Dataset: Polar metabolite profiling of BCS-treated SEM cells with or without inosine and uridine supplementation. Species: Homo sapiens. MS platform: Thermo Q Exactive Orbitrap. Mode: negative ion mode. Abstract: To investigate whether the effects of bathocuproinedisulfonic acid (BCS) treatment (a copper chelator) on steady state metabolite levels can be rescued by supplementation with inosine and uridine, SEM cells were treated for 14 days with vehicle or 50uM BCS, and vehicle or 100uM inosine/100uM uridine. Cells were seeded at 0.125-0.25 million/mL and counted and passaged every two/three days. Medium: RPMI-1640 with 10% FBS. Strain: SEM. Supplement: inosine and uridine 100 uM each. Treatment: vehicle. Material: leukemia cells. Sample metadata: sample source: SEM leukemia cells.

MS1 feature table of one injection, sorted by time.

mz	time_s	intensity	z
390.982	673	2.1e5	-
235.010	673	1.2e5	-
438.057	673	1.2e5	-
425.094	673	9.9e4	-
231.051	673	9.4e4	-
88.992	673	9.1e4	-
171.031	673	6.2e4	-
380.544	673	5.6e4	-
273.013	673	5.4e4	-
261.073	674	1.3e5	-
247.057	674	1.0e5	-
479.085	674	7.5e4	-
291.008	674	6.0e4	-
395.083	674	6.0e4	-
440.086	674	4.9e4	-
216.910	675	2.3e5	-
212.998	675	7.1e4	-
171.989	675	6.0e4	-
528.991	675	5.9e4	-
88.966	675	4.8e4	-
293.051	676	6.6e5	1
509.059	676	1.1e5	-
322.078	676	7.0e4	-
272.041	677	4.0e5	1
118.943	677	2.6e5	-
302.966	677	1.5e5	-
441.033	677	8.7e4	-
434.025	677	5.2e4	-
381.068	677	3.9e4	-
138.972	679	8.4e5	-
217.036	679	7.0e5	1
303.036	679	2.5e5	-
594.926	679	1.9e5	-
129.032	679	1.5e5	-
189.041	679	7.1e4	-
379.068	679	5.0e4	-
393.068	679	4.0e4	-
99.009	680	8.9e5	1
194.928	680	8.3e5	-
217.017	680	2.5e5	-
391.020	680	1.8e5	-
362.084	680	1.5e5	-
493.064	680	1.3e5	-
306.998	680	1.0e5	-
602.898	680	9.7e4	-
549.054	680	8.0e4	-
312.172	680	7.5e4	-
513.017	680	7.3e4	-
467.067	680	6.4e4	-
405.068	680	6.2e4	-
144.032	680	6.1e4	-
85.004	680	5.3e4	-
247.046	680	5.3e4	-
390.036	681	1.0e6	-
186.005	681	7.7e5	-
492.932	681	6.7e5	1
288.987	681	1.9e5	-
98.956	681	1.6e5	-
512.094	681	1.4e5	-
433.062	681	1.1e5	-
134.026	681	7.2e4	-
134.019	681	6.1e4	-
274.003	681	6.0e4	-
471.099	681	5.9e4	-
87.009	682	8.0e5	-
513.090	682	5.4e5	1
351.038	682	3.0e5	-
442.017	682	2.9e5	-
511.074	682	2.5e5	-
495.079	682	1.8e5	-
158.926	682	1.4e5	-
196.924	682	9.3e4	-
269.950	682	9.2e4	-
988.908	682	8.6e4	-
124.005	682	6.3e4	-
510.078	682	6.2e4	-
260.860	682	6.2e4	-
365.036	683	1.2e6	-
402.995	683	9.8e5	1
463.004	683	7.0e5	1
112.990	683	5.4e5	-
252.960	683	4.0e5	-
142.016	683	3.4e5	-
212.990	683	2.6e5	-
231.015	683	2.1e5	-
449.074	683	1.6e5	-
293.997	683	1.4e5	-
602.912	683	1.0e5	-
323.029	683	9.2e4	-
465.069	683	8.3e4	-
350.042	683	7.9e4	-
497.078	683	4.6e4	-
392.903	685	2.9e5	1
493.947	685	2.5e5	-
111.021	685	2.3e5	-
526.911	685	1.7e5	-
170.995	685	1.2e5	-
364.029	685	9.4e4	-
131.000	685	9.3e4	-
229.959	685	7.0e4	-
125.021	685	6.9e4	-
435.008	685	6.4e4	-
441.069	685	6.4e4	-
121.042	685	6.2e4	-
461.074	685	6.2e4	-
522.941	685	6.1e4	-
129.094	685	5.6e4	-
966.935	685	5.3e4	-
557.081	685	5.2e4	-
147.034	685	4.2e4	-
294.993	686	6.4e5	-
125.026	686	4.4e5	-
123.010	686	3.8e5	-
78.959	686	2.6e5	-
372.971	686	2.2e5	-
305.063	686	1.5e5	-
98.967	686	1.4e5	-
564.953	686	1.1e5	-
174.938	686	1.1e5	-
431.014	686	9.0e4	-
156.031	686	6.4e4	-
565.050	686	5.9e4	-
288.975	686	5.1e4	-
140.000	686	4.7e4	-
505.064	687	1.7e5	-
366.040	687	1.5e5	-
191.014	687	1.0e5	-
483.080	687	7.2e4	-
379.007	687	6.1e4	-
371.975	687	5.8e4	-
119.036	687	5.7e4	-
82.961	687	5.4e4	-
416.028	687	4.7e4	-
319.989	687	4.7e4	-
216.016	688	1.2e6	-
124.018	688	8.1e5	-
244.046	688	2.8e5	-
295.885	688	1.7e5	-
494.447	688	1.1e5	-
261.025	688	9.0e4	-
423.058	688	8.7e4	-
215.020	688	6.9e4	-
362.053	688	6.9e4	-
163.075	688	6.3e4	-
188.021	688	6.0e4	-
126.989	688	5.2e4	-
173.027	688	4.7e4	-
166.052	688	3.8e4	-
92.027	688	3.8e4	-
375.038	689	3.7e5	-
272.992	689	2.0e5	-
374.041	689	1.4e5	-
146.019	689	6.8e4	-
533.059	689	6.7e4	-
390.048	689	6.6e4	-
189.041	689	6.1e4	-
208.987	689	5.9e4	-
625.108	689	4.4e4	-
333.047	690	9.1e5	-
415.956	690	1.4e5	-
297.883	690	1.3e5	-
537.054	690	1.3e5	-
331.031	690	1.0e5	-
277.020	690	1.0e5	-
276.987	690	8.7e4	-
136.005	690	7.2e4	-
164.029	690	7.2e4	-
157.088	690	6.8e4	-
374.987	690	5.5e4	-
118.006	690	4.7e4	-
194.047	690	3.8e4	-
233.031	692	1.7e5	-
551.069	692	6.0e4	-
310.988	693	2.3e5	-
96.977	693	1.9e5	-
189.005	693	1.1e5	-
198.955	693	9.5e4	-
395.083	693	6.6e4	-
309.993	693	4.7e4	-
335.026	693	4.5e4	-
506.068	693	3.8e4	-
147.031	694	1.6e6	-
604.070	694	2.0e5	-
378.049	694	1.0e5	-
389.017	694	8.6e4	-
388.966	694	7.2e4	-
321.001	694	6.7e4	-
493.934	694	6.2e4	-
87.020	694	5.8e4	-
161.037	694	5.4e4	-
237.062	694	4.6e4	-
338.989	695	3.1e5	-
365.975	695	5.0e4	-
130.016	695	4.0e4	-
321.046	696	2.8e5	-
205.036	696	1.1e5	-
273.025	696	8.5e4	-
393.981	696	7.8e4	-
143.036	696	5.1e4	-
139.016	696	4.4e4	-
106.997	698	6.1e5	-
277.056	698	3.6e5	1
456.993	698	8.9e4	-
422.997	698	8.2e4	-
258.921	698	5.9e4	-
201.041	699	3.7e5	-
337.058	699	1.8e5	-
368.966	699	7.8e4	-
193.009	699	7.1e4	-
239.020	699	6.7e4	-
411.059	699	6.5e4	-
288.917	699	6.2e4	-
158.936	699	5.1e4	-
129.094	699	4.8e4	-
164.036	699	4.7e4	-
252.915	699	4.0e4	-
421.062	700	6.1e5	1
453.089	700	3.9e5	1
447.023	700	1.0e5	-
101.061	700	6.4e4	-
287.041	700	5.9e4	-
365.073	700	4.6e4	-
286.919	701	1.0e5	-
291.053	701	7.7e4	-
140.000	701	6.6e4	-
99.020	701	4.0e4	-
367.069	701	4.0e4	-
344.977	702	1.5e6	1
297.083	702	1.7e5	-
305.051	702	1.7e5	-
319.048	702	1.6e5	-
465.033	702	9.5e4	-
318.047	702	8.0e4	-
94.030	702	6.5e4	-
558.100	702	6.0e4	-
193.036	702	5.8e4	-
82.961	702	5.5e4	-
263.041	704	2.2e5	-
134.026	704	6.2e4	-
113.037	704	5.1e4	-
247.010	705	1.3e6	1
337.041	705	1.2e6	1
485.022	705	3.8e5	-
189.022	705	2.2e5	-
246.002	705	1.1e5	-
483.981	705	1.0e5	-
197.957	705	7.2e4	-
359.026	706	3.7e5	-
252.469	706	1.7e5	-
199.008	706	1.3e5	-
274.057	706	1.0e5	-
129.057	706	1.0e5	-
291.008	706	9.3e4	-
251.470	707	9.6e5	-
85.029	707	8.6e5	-
503.945	707	6.2e5	-
153.991	707	4.5e5	-
402.011	707	2.8e5	-
157.015	707	2.4e5	-
385.062	707	2.2e5	-
99.009	708	8.8e5	-
559.097	708	3.2e5	-
373.022	708	2.2e5	-
335.062	708	1.9e5	-
458.902	709	1.3e6	1
482.980	709	2.9e5	-
137.037	709	1.3e5	-
139.024	709	9.4e4	-
154.998	711	4.2e5	-
197.960	711	4.0e5	-
345.027	711	1.8e5	-
484.025	711	1.7e5	-
154.982	711	1.1e5	-
136.995	712	1.1e6	-
319.031	712	9.9e5	-
107.992	712	5.9e5	-
125.996	712	5.9e5	-
174.013	712	4.3e5	-
125.008	712	3.4e5	-
511.074	712	2.6e5	-
251.971	712	2.5e5	-
164.019	712	2.0e5	-
124.988	712	1.9e5	-
112.014	712	1.7e5	-
288.036	712	1.6e5	-
159.031	712	1.5e5	-
219.015	712	1.5e5	-
87.007	712	1.4e5	-
297.912	712	1.1e5	-
135.988	713	8.1e5	-
138.987	713	7.5e5	-
257.031	713	1.9e5	-
96.004	713	1.8e5	-
82.996	713	1.5e5	-
81.046	713	1.3e5	-
197.692	713	1.3e5	-
219.969	714	7.6e5	-
201.987	714	2.3e5	-
201.982	714	1.6e5	-
85.029	715	1.5e6	-
154.005	715	6.5e5	-
154.003	715	5.1e5	-
154.048	715	3.3e5	-
73.029	715	2.8e5	-
247.046	715	2.6e5	-
94.996	715	2.2e5	-
378.048	715	1.5e5	-
126.987	715	1.5e5	-
515.088	715	1.2e5	-
153.979	715	9.5e4	-
197.912	716	1.2e6	1
168.985	716	9.4e5	-
156.997	716	2.8e5	-
259.984	716	1.7e5	-
123.992	716	1.2e5	-
236.998	716	1.1e5	-
354.960	716	9.8e4	-
421.043	718	5.8e5	-
167.990	718	4.3e5	-
98.490	718	3.5e5	-
320.034	718	1.4e5	-
155.991	718	1.2e5	-
151.982	718	1.2e5	-
184.980	718	1.2e5	-
258.985	718	1.2e5	-
129.040	718	1.1e5	-
339.057	719	1.1e6	1
214.986	719	4.5e5	-
267.072	719	3.3e5	-
317.936	719	3.0e5	-
420.046	719	2.1e5	-
251.041	719	1.9e5	-
125.004	720	7.2e5	-
139.995	720	4.1e5	-
418.962	720	3.5e5	-
197.967	720	3.2e5	-
291.036	720	2.6e5	-
449.057	720	2.5e5	-
357.027	720	2.4e5	-
152.998	720	1.9e5	-
259.961	720	1.5e5	-
461.057	721	7.9e5	1
259.046	721	5.0e5	-
351.057	721	1.3e5	-
219.052	721	1.3e5	-
198.026	721	1.3e5	-
201.005	721	1.0e5	-
194.929	721	1.0e5	-
168.014	721	9.3e4	-
417.048	721	9.0e4	-
197.912	722	9.2e5	-
198.060	722	8.3e5	-
153.992	722	3.8e5	-
383.046	722	3.2e5	-
72.993	722	9.6e4	-
461.903	722	8.8e4	-
76.970	724	3.8e5	-
198.008	724	3.1e5	-
215.978	724	2.7e5	-
502.878	724	1.5e5	-
164.019	724	9.7e4	-
389.073	724	9.4e4	-
197.970	725	5.1e5	-
479.068	725	1.9e5	-
154.050	725	1.5e5	-
201.041	725	1.3e5	-
94.996	725	8.7e4	-
197.915	726	5.7e5	-
294.994	726	1.2e5	-
153.948	726	1.0e5	-
161.047	726	6.9e4	-
161.037	726	6.3e4	-
307.031	727	1.5e5	-
297.153	727	1.3e5	-
433.063	727	1.1e5	-
474.897	727	8.7e4	-
203.020	727	7.6e4	-
449.038	727	7.4e4	-
565.099	727	7.3e4	-
431.047	728	1.3e5	-
171.031	728	6.4e4	-
212.975	728	5.1e4	-
96.960	730	1.3e6	-
117.021	730	4.3e5	-
112.990	730	3.9e5	-
341.073	730	2.8e5	-
477.069	730	1.3e5	-
467.048	730	1.2e5	-
539.069	731	2.0e5	-
235.046	731	6.6e4	-
365.994	731	5.2e4	-
528.959	731	4.6e4	-
396.971	732	1.9e5	-
265.020	732	9.0e4	-
297.083	732	8.6e4	-
139.024	732	6.8e4	-
336.327	732	6.5e4	-
424.054	732	6.0e4	-
182.060	732	5.7e4	-
531.027	732	4.5e4	-
